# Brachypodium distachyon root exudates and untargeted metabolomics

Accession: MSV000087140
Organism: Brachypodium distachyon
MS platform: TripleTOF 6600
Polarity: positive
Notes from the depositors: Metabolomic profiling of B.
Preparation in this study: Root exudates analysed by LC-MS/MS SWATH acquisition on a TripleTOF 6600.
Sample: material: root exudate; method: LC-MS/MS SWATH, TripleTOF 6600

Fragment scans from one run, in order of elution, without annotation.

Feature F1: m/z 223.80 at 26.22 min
62.0183 (114), 79.0202 (162), 100.0747 (246), 103.0048 (865), 105.0010 (115), 126.9582 (162), 127.9659 (455), 128.9429 (195), 130.9591 (250), 134.9553 (125), 142.9888 (999), 146.9938 (607), 196.0600 (534), 205.9536 (194)

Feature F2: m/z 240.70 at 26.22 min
58.0651 (359), 81.0695 (93), 85.9715 (125), 123.1149 (92), 148.9612 (782), 149.9604 (122), 150.9587 (160), 163.9845 (999), 164.9855 (163), 165.9823 (189), 168.9153 (87), 174.0044 (106), 196.0622 (375), 218.0315 (463)

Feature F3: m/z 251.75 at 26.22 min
100.0748 (166), 119.9159 (300), 134.9427 (358), 153.8910 (555), 155.8894 (382), 168.9148 (800), 170.9142 (903), 172.9117 (482), 174.0042 (292), 196.0621 (999), 218.0307 (848), 219.0318 (178), 220.0284 (184), 234.0076 (455)

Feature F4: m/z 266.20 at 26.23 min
79.0202 (175), 100.0741 (215), 101.9487 (397), 117.0203 (131), 118.9233 (364), 133.9462 (454), 134.9392 (247), 179.9609 (254), 195.9440 (203), 196.0616 (999), 196.9754 (188), 249.9779 (410), 251.9795 (355), 253.9729 (124)

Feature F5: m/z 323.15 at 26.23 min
100.0759 (126), 148.9620 (116), 152.9433 (237), 163.9841 (433), 170.9144 (212), 172.9115 (137), 179.9615 (240), 196.0621 (999), 218.0311 (360), 234.0077 (419), 241.9972 (115), 249.9797 (303), 251.9813 (332), 253.9762 (134)

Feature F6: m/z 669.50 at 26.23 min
196.0624 (999), 218.0389 (231), 234.0146 (388), 251.9808 (74), 391.1149 (122), 413.0852 (534), 414.0858 (144), 415.0815 (135), 429.0615 (329), 445.0326 (192), 447.0320 (163), 449.0309 (76), 608.1379 (126), 624.1144 (125)

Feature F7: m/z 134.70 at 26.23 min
50.9722 (337), 58.9877 (999), 61.0098 (103), 62.9895 (918), 72.9366 (276), 73.9747 (148), 74.9779 (389), 75.9789 (113), 81.9892 (244), 82.9902 (545), 84.9585 (108), 85.9603 (110), 86.9563 (135), 101.9963 (112)

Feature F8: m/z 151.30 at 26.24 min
55.9338 (178), 57.9342 (424), 59.9294 (197), 61.0101 (114), 61.9267 (85), 62.9888 (158), 71.9280 (110), 72.9369 (999), 74.9350 (141), 87.9047 (144), 102.9287 (228), 116.9080 (144), 117.9144 (103), 130.9509 (107)

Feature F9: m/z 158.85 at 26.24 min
56.9642 (83), 57.9338 (93), 58.0648 (77), 59.9303 (53), 61.0098 (142), 62.0169 (45), 62.9890 (59), 63.9971 (574), 79.0205 (999), 81.0159 (44), 100.0752 (61), 119.9166 (182), 120.9253 (83), 135.9451 (50)

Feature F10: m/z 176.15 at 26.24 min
55.9333 (133), 56.9410 (126), 57.9336 (144), 61.0095 (78), 70.0652 (119), 72.9365 (236), 79.0199 (442), 101.0020 (999), 101.9206 (168), 102.9269 (157), 118.9217 (84), 132.9379 (116), 134.9536 (534), 135.9499 (80)

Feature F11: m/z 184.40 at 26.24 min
56.0489 (64), 79.0203 (140), 84.9587 (88), 100.0738 (50), 100.9899 (73), 102.9677 (109), 103.9397 (88), 108.0270 (100), 118.9992 (120), 130.9514 (227), 174.0058 (999), 175.0062 (132), 179.0027 (56), 181.9529 (71)

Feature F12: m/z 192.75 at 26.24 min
56.0499 (125), 70.0646 (225), 72.9363 (70), 79.0205 (91), 100.0750 (999), 108.0095 (69), 114.0904 (304), 118.9224 (100), 119.9172 (95), 152.0359 (140), 174.0051 (100), 175.0056 (103), 176.0033 (126), 189.9816 (240)

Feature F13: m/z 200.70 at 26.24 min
57.9341 (559), 70.0628 (261), 72.9357 (269), 79.0206 (442), 100.0741 (941), 101.0772 (561), 119.9152 (427), 120.9232 (636), 122.9169 (271), 135.9474 (944), 137.9431 (331), 163.9536 (312), 197.0651 (999), 198.0570 (789)

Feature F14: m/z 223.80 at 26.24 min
62.0175 (141), 79.0203 (231), 100.0747 (283), 103.0051 (999), 126.9571 (152), 127.9651 (460), 128.9438 (189), 130.9604 (252), 134.9537 (129), 142.9895 (975), 146.9930 (506), 174.0038 (122), 196.0604 (435), 205.9515 (132)

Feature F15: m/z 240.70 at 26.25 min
58.0649 (378), 81.0690 (107), 85.9709 (115), 123.1153 (107), 148.9614 (806), 149.9616 (95), 150.9575 (139), 163.9840 (999), 164.9846 (174), 165.9820 (186), 168.9153 (99), 174.0051 (110), 196.0605 (378), 218.0304 (494)

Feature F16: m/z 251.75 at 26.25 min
100.0745 (183), 119.9153 (271), 134.9458 (372), 153.8916 (619), 155.8899 (370), 168.9149 (838), 170.9140 (933), 172.9112 (475), 174.0049 (307), 196.0616 (999), 218.0299 (890), 219.0321 (179), 220.0281 (212), 234.0066 (568)

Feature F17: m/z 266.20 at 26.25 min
79.0203 (127), 100.0744 (209), 101.9489 (386), 118.9231 (327), 133.9466 (367), 134.9414 (208), 179.9606 (203), 180.9797 (109), 195.9446 (171), 196.0620 (999), 196.9753 (161), 249.9796 (410), 251.9797 (321), 253.9767 (121)

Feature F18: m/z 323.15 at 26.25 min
100.0747 (102), 152.9429 (240), 163.9839 (415), 170.9155 (196), 172.9106 (142), 179.9617 (280), 196.0620 (999), 218.0304 (365), 234.0082 (377), 241.9957 (119), 249.9795 (278), 251.9792 (344), 253.9754 (155), 296.0416 (100)

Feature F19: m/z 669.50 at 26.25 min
196.0621 (999), 218.0386 (226), 234.0147 (360), 251.9801 (74), 391.1141 (125), 413.0846 (540), 414.0855 (141), 415.0815 (130), 429.0618 (319), 445.0325 (189), 447.0318 (162), 449.0302 (71), 608.1348 (131), 624.1135 (122)

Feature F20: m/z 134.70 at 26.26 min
50.9719 (337), 55.9334 (111), 58.9875 (967), 62.0179 (107), 62.9896 (999), 72.9367 (300), 74.9778 (384), 75.9794 (119), 78.0126 (112), 81.9899 (241), 82.9910 (543), 84.9583 (139), 86.9557 (125), 101.9968 (106)

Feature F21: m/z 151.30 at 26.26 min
55.9341 (177), 57.9343 (364), 59.9290 (166), 61.0097 (85), 62.9897 (137), 71.9287 (115), 72.9363 (999), 74.9343 (101), 87.9057 (149), 102.9278 (185), 116.9081 (117), 117.9152 (89), 120.9230 (76), 132.9400 (77)

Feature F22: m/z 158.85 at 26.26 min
56.9640 (81), 57.9341 (130), 58.0644 (102), 59.9297 (44), 61.0093 (167), 62.0169 (59), 62.9888 (88), 63.9970 (609), 79.0205 (999), 81.0165 (50), 100.0744 (56), 119.9170 (222), 120.9251 (99), 135.9454 (69)

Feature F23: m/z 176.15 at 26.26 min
55.9329 (143), 56.9413 (161), 57.9337 (124), 61.0090 (67), 70.0639 (79), 72.9356 (199), 79.0196 (371), 100.9113 (66), 101.0016 (999), 101.9204 (136), 101.9997 (73), 102.9276 (171), 132.9402 (82), 134.9527 (608)

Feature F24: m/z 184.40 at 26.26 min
56.0494 (68), 79.0204 (128), 84.9579 (85), 100.0737 (48), 100.9874 (94), 102.9676 (141), 103.9408 (70), 108.0277 (122), 118.9999 (175), 130.9507 (229), 174.0051 (999), 175.0074 (133), 179.0034 (55), 181.9522 (74)

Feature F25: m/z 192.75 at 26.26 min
56.0497 (116), 70.0646 (235), 72.9367 (76), 79.0203 (84), 100.0746 (999), 100.9127 (72), 114.0899 (262), 118.9226 (106), 119.9175 (89), 152.0365 (153), 174.0050 (84), 175.0051 (113), 176.0022 (126), 189.9819 (230)

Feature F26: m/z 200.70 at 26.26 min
56.0492 (200), 57.9337 (453), 70.0637 (188), 72.9356 (218), 79.0204 (430), 100.0739 (837), 101.0776 (628), 119.9151 (336), 120.9228 (472), 135.9465 (864), 137.9418 (249), 163.9506 (338), 197.0640 (999), 198.0582 (744)

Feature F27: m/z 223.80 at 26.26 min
62.0174 (162), 79.0209 (220), 100.0738 (254), 103.0048 (991), 104.0067 (144), 126.9564 (196), 127.9662 (521), 128.9443 (193), 130.9583 (265), 134.9539 (175), 142.9891 (999), 146.9931 (534), 196.0606 (524), 205.9532 (151)

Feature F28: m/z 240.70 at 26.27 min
58.0649 (337), 81.0689 (97), 85.9713 (114), 100.0755 (57), 123.1141 (87), 148.9606 (751), 149.9608 (99), 150.9565 (127), 163.9841 (999), 164.9843 (175), 165.9811 (187), 174.0039 (98), 196.0620 (355), 218.0303 (433)

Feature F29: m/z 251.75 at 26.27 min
100.0740 (190), 119.9155 (340), 134.9447 (389), 153.8904 (644), 155.8889 (381), 168.9144 (700), 170.9135 (913), 172.9109 (424), 174.0045 (289), 196.0617 (999), 218.0302 (890), 219.0314 (173), 220.0283 (196), 234.0063 (548)

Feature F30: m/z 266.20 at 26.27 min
72.0800 (125), 79.0205 (131), 100.0739 (172), 101.9486 (385), 118.9221 (278), 133.9459 (344), 134.9388 (258), 179.9602 (229), 195.9427 (143), 196.0607 (999), 196.9762 (144), 249.9779 (449), 250.2130 (304), 251.9789 (322)

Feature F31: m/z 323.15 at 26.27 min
100.0747 (109), 152.9423 (239), 163.9835 (412), 170.9141 (185), 172.9103 (136), 179.9610 (270), 196.0614 (999), 218.0297 (323), 234.0069 (374), 241.9946 (111), 249.9786 (279), 251.9790 (322), 253.9765 (145), 296.0420 (97)

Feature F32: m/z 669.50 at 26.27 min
196.0616 (999), 218.0383 (234), 234.0141 (373), 251.9792 (75), 391.1136 (121), 413.0833 (563), 414.0836 (145), 415.0804 (129), 429.0613 (320), 445.0306 (194), 447.0306 (169), 449.0287 (75), 608.1356 (127), 624.1121 (125)

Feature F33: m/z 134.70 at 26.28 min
50.9718 (342), 55.9336 (106), 57.9341 (108), 58.9876 (999), 62.0174 (102), 62.9895 (830), 72.9367 (251), 74.9779 (376), 75.9798 (110), 78.0125 (100), 81.9894 (236), 82.9908 (572), 84.9577 (117), 102.9688 (109)

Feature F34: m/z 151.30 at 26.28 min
55.9333 (160), 57.9341 (414), 59.9288 (228), 61.0099 (93), 61.9262 (93), 62.9899 (132), 71.9287 (160), 72.9363 (999), 74.9350 (130), 87.9049 (155), 102.9285 (211), 116.9068 (121), 130.9472 (112), 135.9235 (103)

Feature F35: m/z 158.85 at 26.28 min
56.9642 (97), 57.9339 (97), 58.0649 (83), 59.9291 (60), 61.0094 (154), 62.0171 (42), 62.9890 (58), 63.9973 (593), 79.0204 (999), 81.0159 (36), 100.0744 (39), 119.9162 (215), 120.9228 (101), 135.9469 (65)

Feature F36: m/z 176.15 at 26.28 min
55.9340 (134), 56.9407 (138), 57.9335 (155), 58.9874 (80), 70.0637 (89), 72.9366 (131), 79.0214 (363), 101.0026 (999), 101.9198 (133), 101.9956 (80), 102.9271 (122), 120.9243 (85), 132.9387 (99), 134.9529 (560)

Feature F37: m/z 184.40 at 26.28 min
56.0492 (64), 79.0199 (133), 84.9587 (77), 100.0757 (59), 100.9893 (68), 102.9688 (129), 103.9393 (58), 108.0282 (124), 119.0004 (118), 130.9504 (215), 174.0050 (999), 175.0047 (127), 176.0024 (67), 181.9518 (61)

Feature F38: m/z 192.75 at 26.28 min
56.0494 (121), 70.0650 (244), 79.0196 (77), 87.0677 (71), 100.0747 (999), 108.0098 (63), 114.0899 (282), 118.9229 (86), 119.9171 (88), 152.0366 (153), 174.0043 (100), 175.0060 (94), 176.0011 (109), 189.9819 (233)

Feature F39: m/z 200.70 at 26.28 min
57.9339 (507), 70.0641 (343), 72.9361 (216), 79.0204 (368), 100.0743 (897), 101.0778 (561), 119.9155 (420), 120.9221 (476), 134.9164 (198), 135.9468 (881), 137.9397 (406), 163.9505 (299), 197.0646 (999), 198.0567 (636)

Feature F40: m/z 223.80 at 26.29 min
61.0109 (136), 79.0198 (170), 100.0747 (256), 103.0045 (999), 104.0039 (107), 105.0011 (110), 126.9578 (138), 127.9668 (431), 128.9423 (170), 130.9593 (242), 142.9892 (853), 146.9947 (413), 196.0618 (338), 205.9560 (112)

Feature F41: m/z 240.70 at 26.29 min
58.0649 (310), 81.0689 (84), 85.9710 (116), 123.1140 (87), 148.9607 (801), 149.9617 (97), 150.9571 (133), 163.9838 (999), 164.9854 (155), 165.9812 (170), 168.9139 (78), 174.0040 (92), 196.0605 (320), 218.0289 (417)

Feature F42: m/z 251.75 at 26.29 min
100.0740 (163), 119.9158 (318), 134.9403 (319), 153.8912 (622), 155.8899 (393), 168.9148 (845), 170.9135 (999), 172.9109 (511), 174.0046 (301), 196.0616 (992), 218.0306 (874), 219.0320 (198), 220.0279 (191), 234.0070 (521)

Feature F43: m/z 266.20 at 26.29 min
72.0800 (333), 100.0752 (217), 101.9489 (396), 118.9226 (315), 133.9467 (373), 134.9429 (180), 179.9603 (216), 195.9426 (162), 196.0616 (999), 196.9751 (137), 249.9785 (342), 250.2130 (850), 251.2160 (130), 251.9796 (343)

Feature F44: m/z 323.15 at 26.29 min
148.9601 (106), 152.9431 (247), 163.9836 (488), 170.9148 (199), 172.9120 (140), 179.9616 (306), 196.0615 (999), 218.0310 (350), 234.0078 (371), 241.9969 (139), 249.9798 (286), 251.9800 (359), 253.9757 (149), 296.0414 (123)

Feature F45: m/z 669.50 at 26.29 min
196.0619 (999), 218.0384 (244), 234.0142 (405), 251.9793 (77), 391.1137 (116), 413.0842 (569), 414.0847 (148), 415.0808 (130), 429.0613 (334), 445.0314 (185), 447.0312 (169), 449.0278 (80), 608.1354 (134), 624.1145 (130)

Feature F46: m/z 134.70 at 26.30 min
50.9722 (391), 55.9336 (117), 58.9876 (999), 61.0094 (106), 62.9894 (907), 72.9368 (268), 74.9778 (391), 75.9788 (115), 78.0116 (106), 81.9897 (222), 82.9913 (613), 84.9582 (115), 85.9613 (125), 101.9964 (104)

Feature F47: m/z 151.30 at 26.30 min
55.9334 (169), 57.9340 (401), 59.9300 (208), 61.0092 (112), 61.9267 (87), 62.9899 (154), 71.9285 (116), 72.9363 (999), 74.9354 (144), 87.9053 (191), 102.9277 (209), 116.9064 (108), 117.9143 (105), 135.0280 (82)

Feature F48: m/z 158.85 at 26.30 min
56.9641 (65), 57.9331 (114), 58.0642 (71), 59.9287 (42), 61.0103 (172), 62.0169 (53), 62.9891 (54), 63.9973 (606), 79.0203 (999), 81.0146 (39), 100.0745 (39), 119.9158 (214), 120.9213 (95), 135.9473 (45)

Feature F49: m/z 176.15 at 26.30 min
55.9339 (117), 56.9415 (110), 57.9335 (123), 72.9359 (163), 79.0205 (385), 101.0017 (999), 101.9199 (175), 102.9276 (174), 118.9204 (74), 119.9135 (74), 121.9099 (90), 132.9369 (110), 134.9536 (573), 135.9500 (71)

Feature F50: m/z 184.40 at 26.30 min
56.0487 (65), 79.0201 (122), 84.9580 (91), 100.0737 (52), 100.9891 (83), 102.9681 (124), 103.9399 (68), 108.0275 (139), 118.9992 (157), 130.9527 (264), 174.0054 (999), 175.0045 (108), 179.0020 (57), 181.9531 (67)

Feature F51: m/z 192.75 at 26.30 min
56.0494 (119), 70.0645 (229), 72.9367 (75), 79.0203 (72), 100.0748 (999), 108.0086 (69), 114.0903 (297), 118.9231 (92), 119.9168 (83), 152.0340 (118), 174.0038 (96), 175.0061 (107), 176.0020 (118), 189.9827 (214)

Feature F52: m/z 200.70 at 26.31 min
56.0489 (213), 57.9334 (576), 70.0650 (356), 72.9363 (332), 79.0202 (395), 100.0748 (999), 101.0773 (597), 119.9164 (400), 120.9229 (479), 135.9457 (856), 137.9406 (347), 163.9526 (423), 197.0627 (964), 198.0574 (838)

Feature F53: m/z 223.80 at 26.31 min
62.0172 (152), 79.0198 (175), 100.0744 (238), 103.0054 (888), 104.0051 (130), 105.0026 (141), 126.9578 (166), 127.9656 (453), 128.9444 (160), 130.9595 (182), 142.9893 (999), 146.9936 (548), 174.9499 (136), 196.0629 (441)

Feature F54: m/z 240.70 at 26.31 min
58.0650 (368), 81.0691 (122), 85.9716 (127), 123.1150 (104), 148.9609 (843), 149.9610 (118), 150.9577 (150), 163.9840 (999), 164.9849 (170), 165.9815 (187), 168.9146 (90), 174.0046 (98), 196.0612 (347), 218.0304 (484)

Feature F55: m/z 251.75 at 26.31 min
100.0742 (173), 119.9158 (290), 134.9428 (370), 153.8912 (575), 155.8898 (377), 168.9146 (745), 170.9142 (890), 172.9109 (479), 174.0052 (300), 196.0618 (999), 218.0300 (853), 219.0314 (157), 220.0286 (198), 234.0085 (495)

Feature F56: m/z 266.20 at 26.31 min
72.0803 (387), 100.0744 (106), 101.9483 (191), 118.9230 (164), 133.9461 (169), 134.9393 (103), 179.9602 (118), 195.9460 (90), 196.0612 (519), 249.9779 (205), 250.2134 (999), 251.2168 (181), 251.9795 (201), 253.9754 (81)

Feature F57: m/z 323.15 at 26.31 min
100.0743 (103), 152.9431 (256), 163.9840 (423), 170.9148 (217), 172.9114 (141), 179.9616 (282), 196.0611 (999), 218.0305 (356), 234.0076 (385), 241.9970 (126), 249.9779 (272), 251.9794 (340), 253.9766 (140), 296.0436 (108)

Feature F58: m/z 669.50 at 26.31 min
196.0619 (999), 218.0385 (239), 234.0144 (390), 251.9798 (80), 391.1146 (121), 413.0844 (550), 414.0850 (144), 415.0805 (133), 429.0608 (327), 445.0324 (189), 447.0322 (170), 449.0297 (80), 608.1349 (129), 624.1141 (130)

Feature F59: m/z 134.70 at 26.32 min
50.9721 (345), 55.9336 (101), 57.9339 (110), 58.9876 (999), 62.0177 (102), 62.9894 (867), 72.9368 (276), 74.9761 (363), 75.9797 (129), 78.0120 (103), 81.9892 (210), 82.9914 (505), 84.9580 (108), 85.9618 (121)

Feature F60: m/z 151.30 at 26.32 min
55.9339 (185), 57.9342 (403), 59.9294 (211), 61.0098 (97), 62.9900 (164), 71.9286 (128), 72.9363 (999), 74.9338 (135), 87.9051 (190), 102.9268 (195), 108.0271 (93), 116.9066 (138), 117.9149 (87), 130.9497 (83)
